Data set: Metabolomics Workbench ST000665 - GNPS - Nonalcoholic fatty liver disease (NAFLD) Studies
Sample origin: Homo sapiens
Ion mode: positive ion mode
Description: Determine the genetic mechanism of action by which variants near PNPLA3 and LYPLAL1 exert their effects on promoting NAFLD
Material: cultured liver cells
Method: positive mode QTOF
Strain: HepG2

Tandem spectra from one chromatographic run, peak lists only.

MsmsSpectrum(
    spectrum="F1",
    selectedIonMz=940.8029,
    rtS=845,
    mz_values=[59.063, 603.533, 615.537, 641.547, 643.560, 723.479, 746.558, 746.871, 782.563, 782.599, 819.049, 855.735, 858.734, 880.765, 882.761, 940.816],
    intensity_values=[2, 1, 1, 4, 1, 1, 3, 1, 2, 1, 1, 19, 1, 1, 3, 100]
)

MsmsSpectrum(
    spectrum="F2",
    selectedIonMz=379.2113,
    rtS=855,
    mz_values=[59.063, 100.114, 116.968, 149.023, 156.890, 172.939, 184.987, 185.167, 195.036, 198.901, 201.046, 202.049, 214.955, 217.018, 237.085, 238.999, 256.966, 257.004, 258.918, 258.961, 258.990, 259.940, 260.953, 260.986, 275.009, 275.070, 279.093, 280.095, 282.875, 300.886, 318.978, 319.187],
    intensity_values=[3, 3, 3, 12, 3, 2, 12, 3, 11, 3, 4, 3, 13, 100, 3, 4, 5, 2, 3, 21, 3, 4, 4, 3, 3, 8, 16, 42, 3, 12, 25, 2]
)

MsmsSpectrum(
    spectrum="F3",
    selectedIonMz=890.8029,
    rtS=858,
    mz_values=[59.063, 563.502, 575.509, 577.516, 589.513, 590.518, 591.531, 603.530, 604.542, 605.545, 617.548, 808.580, 830.498, 873.754, 890.802],
    intensity_values=[3, 1, 1, 3, 2, 1, 28, 12, 1, 2, 2, 4, 1, 1, 100]
)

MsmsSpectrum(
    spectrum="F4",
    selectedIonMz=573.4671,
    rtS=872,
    mz_values=[59.063, 116.971, 185.166, 195.037, 195.057, 217.018, 237.082, 259.065, 279.091, 295.133, 337.148, 337.236, 357.154, 371.153, 379.247, 379.283, 411.049, 453.012, 453.192, 469.056, 491.234, 513.100, 513.142, 538.483, 556.346],
    intensity_values=[41, 8, 3, 80, 4, 85, 100, 5, 6, 13, 19, 9, 9, 7, 11, 9, 90, 2, 6, 14, 15, 11, 6, 26, 4]
)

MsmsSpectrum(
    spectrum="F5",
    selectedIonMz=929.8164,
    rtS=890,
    mz_values=[59.063, 577.522, 578.520, 602.519, 603.529, 604.533, 605.554, 606.552, 628.530, 629.545, 630.548, 631.562, 632.561, 656.563, 735.561, 844.570, 850.540, 894.633, 912.797, 929.827],
    intensity_values=[1, 1, 1, 2, 7, 10, 2, 2, 1, 9, 18, 1, 1, 1, 1, 1, 1, 2, 5, 100]
)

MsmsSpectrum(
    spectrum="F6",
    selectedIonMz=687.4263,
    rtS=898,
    mz_values=[89.062, 133.086, 177.113, 195.035, 217.018, 221.140, 239.000, 243.154, 265.161, 341.019, 343.005, 358.078, 393.037, 411.045, 431.074, 432.086, 433.027, 493.133, 583.174, 609.043, 627.060, 670.400, 678.921, 687.429],
    intensity_values=[2, 6, 4, 2, 2, 1, 11, 1, 1, 1, 1, 2, 3, 2, 1, 2, 9, 1, 1, 6, 6, 2, 13, 100]
)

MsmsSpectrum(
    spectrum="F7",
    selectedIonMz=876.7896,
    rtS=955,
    mz_values=[575.501, 576.504, 577.516, 603.532, 604.534, 605.545, 859.769, 876.795],
    intensity_values=[4, 3, 69, 30, 1, 5, 2, 100]
)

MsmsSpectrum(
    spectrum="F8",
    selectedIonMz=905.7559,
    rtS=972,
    mz_values=[59.064, 265.250, 578.513, 578.544, 603.535, 604.537, 605.544, 606.546, 623.499, 628.532, 631.582, 632.577, 634.591, 888.818, 902.921, 905.754],
    intensity_values=[1, 1, 2, 2, 5, 7, 10, 13, 1, 1, 1, 1, 1, 1, 1, 100]
)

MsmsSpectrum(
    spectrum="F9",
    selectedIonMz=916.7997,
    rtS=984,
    mz_values=[59.064, 253.088, 577.516, 603.526, 615.534, 617.505, 617.549, 721.536, 722.484, 722.510, 749.457, 749.486, 754.560, 794.775, 795.048, 808.595, 809.549, 809.592, 812.825, 812.885, 821.353, 821.466, 831.549, 834.598, 839.448, 839.489, 851.520, 856.527, 856.829, 857.011, 858.553, 863.560, 881.576, 899.797, 900.430, 916.812],
    intensity_values=[5, 1, 1, 3, 2, 2, 7, 2, 5, 1, 2, 2, 4, 3, 2, 1, 2, 1, 1, 1, 1, 5, 1, 3, 1, 3, 4, 1, 4, 1, 1, 1, 2, 2, 1, 100]
)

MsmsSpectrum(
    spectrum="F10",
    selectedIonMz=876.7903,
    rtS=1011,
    mz_values=[575.501, 576.502, 577.514, 603.529, 605.547, 859.768, 876.789],
    intensity_values=[4, 2, 55, 25, 4, 2, 100]
)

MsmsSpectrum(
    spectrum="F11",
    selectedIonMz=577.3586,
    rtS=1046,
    mz_values=[59.063, 89.062, 133.087, 177.112, 195.034, 217.016, 221.140, 237.083, 238.998, 259.064, 353.218, 374.941, 383.181, 390.971, 391.002, 411.043, 413.249, 413.268, 448.983, 455.001, 456.942, 472.937, 472.971, 473.011, 491.021, 495.136, 516.987, 517.010, 517.190, 517.216, 517.245, 517.287, 568.853, 577.366],
    intensity_values=[2, 5, 10, 4, 9, 3, 3, 5, 3, 7, 2, 1, 3, 4, 2, 1, 1, 4, 2, 1, 4, 1, 9, 13, 3, 3, 3, 1, 2, 2, 2, 2, 21, 100]
)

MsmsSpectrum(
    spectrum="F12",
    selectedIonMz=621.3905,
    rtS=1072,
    mz_values=[87.046, 89.061, 117.095, 131.070, 133.086, 155.100, 175.097, 177.111, 199.124, 221.139, 243.152, 265.164, 295.688, 309.193, 353.217, 397.239, 473.003, 473.062, 556.267, 590.863, 604.361, 612.878, 613.369, 621.389],
    intensity_values=[1, 5, 1, 1, 11, 1, 1, 7, 1, 4, 1, 1, 1, 1, 1, 1, 1, 1, 1, 1, 4, 23, 1, 100]
)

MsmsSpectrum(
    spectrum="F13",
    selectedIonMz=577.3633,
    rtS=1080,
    mz_values=[87.046, 89.061, 102.068, 117.093, 131.069, 133.086, 155.099, 177.111, 195.035, 199.124, 221.136, 243.153, 265.161, 295.685, 308.857, 309.186, 352.861, 352.905, 353.220, 354.878, 374.939, 394.917, 396.911, 397.243, 412.911, 456.938, 546.839, 560.334, 560.370, 568.849, 568.894, 575.519, 577.364],
    intensity_values=[1, 8, 1, 1, 1, 12, 2, 8, 3, 2, 4, 2, 2, 1, 2, 2, 2, 1, 2, 1, 3, 1, 2, 1, 2, 6, 2, 4, 1, 25, 1, 2, 100]
)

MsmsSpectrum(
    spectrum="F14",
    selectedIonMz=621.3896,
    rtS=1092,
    mz_values=[87.046, 89.060, 133.086, 146.096, 155.099, 175.094, 177.110, 199.126, 205.141, 219.125, 221.139, 243.148, 265.165, 332.965, 353.220, 354.874, 374.928, 396.897, 415.265, 441.269, 456.929, 456.973, 459.291, 475.023, 498.939, 500.975, 540.987, 604.375, 608.381, 612.877, 612.920, 613.330, 613.365, 619.362, 619.388, 621.388],
    intensity_values=[1, 5, 10, 2, 2, 1, 6, 1, 1, 1, 4, 1, 2, 1, 2, 1, 1, 1, 1, 1, 1, 5, 2, 1, 2, 1, 1, 1, 2, 23, 1, 2, 2, 1, 3, 100]
)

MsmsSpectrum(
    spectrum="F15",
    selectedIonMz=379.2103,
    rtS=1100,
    mz_values=[98.976, 149.023, 154.933, 172.943, 196.943, 198.957, 214.953, 216.949, 220.942, 232.964, 256.963, 257.000, 257.966, 258.959, 260.956, 274.973, 275.011, 276.968, 280.097, 298.951, 318.953, 318.996],
    intensity_values=[3, 6, 8, 8, 11, 3, 100, 8, 3, 10, 24, 12, 6, 42, 4, 3, 9, 8, 5, 6, 6, 8]
)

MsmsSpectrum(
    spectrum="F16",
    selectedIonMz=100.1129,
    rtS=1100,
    mz_values=[53.042, 55.058, 83.087, 100.114],
    intensity_values=[4, 100, 76, 55]
)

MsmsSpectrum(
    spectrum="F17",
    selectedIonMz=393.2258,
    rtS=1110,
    mz_values=[71.089, 98.975, 100.111, 113.062, 149.023, 150.027, 151.027, 167.034, 174.940, 194.908, 195.039, 212.924, 216.949, 230.926, 231.928, 234.897, 234.964, 256.973, 261.147, 271.936, 272.944, 272.996, 278.926, 279.158, 290.925, 290.953, 293.009, 330.885, 332.866, 332.922, 332.948, 348.888, 374.938, 374.966, 376.261, 393.223],
    intensity_values=[5, 9, 11, 7, 74, 6, 5, 9, 9, 24, 23, 6, 67, 6, 13, 6, 6, 9, 19, 22, 47, 6, 6, 6, 14, 5, 11, 7, 9, 19, 12, 5, 100, 24, 17, 73]
)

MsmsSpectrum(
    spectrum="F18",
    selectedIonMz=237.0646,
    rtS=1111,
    mz_values=[88.938, 98.976, 114.952, 116.968, 134.979, 152.990, 158.996, 159.033, 195.035, 219.053],
    intensity_values=[5, 23, 5, 100, 9, 3, 11, 9, 86, 3]
)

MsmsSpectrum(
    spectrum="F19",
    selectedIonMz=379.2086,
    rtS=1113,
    mz_values=[98.975, 149.023, 154.933, 172.943, 196.943, 198.958, 214.954, 216.948, 220.943, 232.963, 256.963, 256.998, 257.967, 258.961, 260.959, 275.010, 276.975, 280.094, 298.954, 318.964, 318.995],
    intensity_values=[3, 4, 8, 7, 10, 3, 100, 4, 2, 9, 22, 13, 6, 42, 2, 8, 4, 4, 3, 2, 8]
)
